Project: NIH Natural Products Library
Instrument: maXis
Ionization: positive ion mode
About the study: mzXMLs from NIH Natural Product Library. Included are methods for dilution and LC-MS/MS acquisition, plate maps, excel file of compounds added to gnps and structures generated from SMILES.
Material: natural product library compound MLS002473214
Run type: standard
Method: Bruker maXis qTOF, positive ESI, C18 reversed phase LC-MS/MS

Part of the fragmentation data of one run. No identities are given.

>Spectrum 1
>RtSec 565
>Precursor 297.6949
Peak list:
103.9777 | 207
126.9497 | 234
128.9878 | 248
129.8936 | 261
140.9200 | 306
144.9627 | 428
148.8610 | 239
156.8926 | 234
158.9334 | 347
183.8581 | 239
187.0591 | 198
215.8869 | 203
216.9872 | 999
234.9963 | 333
END

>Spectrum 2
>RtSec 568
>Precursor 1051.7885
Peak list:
129.0513 | 70
219.1218 | 76
288.9198 | 67
309.7074 | 55
446.7689 | 60
522.5013 | 67
530.2685 | 69
537.3944 | 999
538.3987 | 394
538.6425 | 73
539.3860 | 114
540.3987 | 84
886.3925 | 57
949.1801 | 58
END

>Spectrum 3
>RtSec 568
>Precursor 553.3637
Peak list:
115.9593 | 999
204.9234 | 378
225.9714 | 370
245.8212 | 338
341.2419 | 338
363.8021 | 378
366.3728 | 346
370.3340 | 322
376.8815 | 338
385.7971 | 401
407.7823 | 385
459.4529 | 433
468.9078 | 322
485.6823 | 503
END

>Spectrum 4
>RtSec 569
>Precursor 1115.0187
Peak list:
147.0042 | 99
157.9741 | 113
172.0008 | 116
173.9798 | 97
192.8084 | 97
194.0368 | 999
195.0366 | 290
196.0358 | 370
197.0319 | 94
204.0326 | 204
205.0203 | 121
896.5182 | 102
922.6342 | 91
936.6884 | 94
END

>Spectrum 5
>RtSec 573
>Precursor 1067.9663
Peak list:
146.9296 | 327
148.9728 | 293
164.9860 | 999
166.9787 | 301
174.9807 | 362
464.4572 | 258
565.9696 | 310
669.0168 | 284
744.4825 | 250
779.5541 | 258
874.3565 | 353
985.9320 | 258
1003.9879 | 276
1011.9168 | 267
END

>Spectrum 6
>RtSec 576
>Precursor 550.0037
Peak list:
115.9611 | 999
156.0013 | 396
168.0016 | 396
185.9744 | 443
251.9812 | 452
329.8342 | 386
343.4065 | 405
354.8564 | 471
375.1671 | 565
427.0379 | 490
445.7421 | 622
455.3996 | 490
467.8257 | 481
502.9559 | 424
END

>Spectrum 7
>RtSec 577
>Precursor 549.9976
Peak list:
115.9593 | 999
153.0105 | 181
153.9846 | 244
175.8275 | 205
175.9832 | 216
283.9379 | 252
319.9338 | 208
342.9240 | 189
356.7151 | 244
383.7629 | 232
418.6691 | 181
420.7445 | 252
454.9501 | 189
480.3063 | 201
END

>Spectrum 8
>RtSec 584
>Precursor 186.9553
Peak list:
97.9745 | 393
100.9346 | 478
110.0613 | 383
116.9692 | 340
116.9886 | 478
118.9394 | 468
118.9697 | 574
118.9970 | 436
126.9638 | 500
132.9533 | 308
136.9135 | 414
138.9659 | 999
162.9074 | 276
171.0987 | 510
END

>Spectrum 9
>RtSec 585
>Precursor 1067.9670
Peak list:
104.9481 | 442
164.9818 | 307
565.7188 | 365
592.1221 | 346
668.7545 | 480
775.6084 | 298
783.6384 | 442
810.3771 | 403
819.8208 | 413
854.8453 | 355
865.5455 | 423
966.3576 | 413
1004.9459 | 327
1067.9813 | 999
END

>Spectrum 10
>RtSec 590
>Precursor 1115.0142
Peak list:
141.8879 | 234
194.0343 | 532
195.0447 | 214
196.0349 | 999
196.0745 | 229
197.0400 | 219
198.1086 | 189
452.0082 | 199
577.8539 | 179
832.6404 | 199
887.4163 | 174
888.4482 | 199
956.4830 | 164
961.4260 | 244
END

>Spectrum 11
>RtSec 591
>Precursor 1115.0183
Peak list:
148.9728 | 330
192.0185 | 367
194.0362 | 999
195.0414 | 330
196.0328 | 793
196.0662 | 257
226.9564 | 367
550.3169 | 316
616.8859 | 323
779.2095 | 360
800.5597 | 264
811.4989 | 272
863.4794 | 404
983.9330 | 272
END

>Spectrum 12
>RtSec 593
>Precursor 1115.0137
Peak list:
147.0260 | 114
150.9713 | 133
174.0163 | 149
178.0192 | 130
194.0366 | 999
195.0394 | 117
196.0338 | 409
204.0152 | 126
410.8700 | 120
650.6885 | 133
813.7510 | 120
835.5834 | 114
912.8169 | 117
1000.7664 | 114
END

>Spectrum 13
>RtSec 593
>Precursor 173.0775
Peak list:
112.9594 | 999
115.0569 | 495
130.9641 | 475
170.9502 | 427
END

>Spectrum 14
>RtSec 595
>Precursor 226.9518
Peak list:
100.9316 | 999
103.9392 | 478
105.9372 | 500
113.9580 | 521
128.9504 | 478
132.9349 | 673
138.9659 | 543
150.9138 | 478
164.9025 | 456
168.9111 | 478
174.9867 | 630
178.9261 | 565
181.0836 | 456
209.9510 | 500
END

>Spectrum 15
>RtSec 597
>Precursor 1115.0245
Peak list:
176.0229 | 251
194.0351 | 999
196.0308 | 834
223.1022 | 308
274.2295 | 74
287.2476 | 143
479.0379 | 148
530.7634 | 171
538.4991 | 166
704.7079 | 126
764.8380 | 148
876.6135 | 166
938.4734 | 137
957.4818 | 183
END

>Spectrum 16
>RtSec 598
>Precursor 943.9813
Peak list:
480.4895 | 949
512.8783 | 949
512.9099 | 200
635.6733 | 599
660.7036 | 650
671.2584 | 874
715.0907 | 724
737.8726 | 775
744.7328 | 749
761.5938 | 999
793.9012 | 125
885.4442 | 500
904.1856 | 850
END

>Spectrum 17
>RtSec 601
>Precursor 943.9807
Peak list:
134.9675 | 346
211.8449 | 365
371.8250 | 336
660.5686 | 279
726.8503 | 442
727.6983 | 250
745.6158 | 394
746.5399 | 423
762.6350 | 279
766.7131 | 384
790.0225 | 288
849.8748 | 298
859.7787 | 279
943.9759 | 999
END
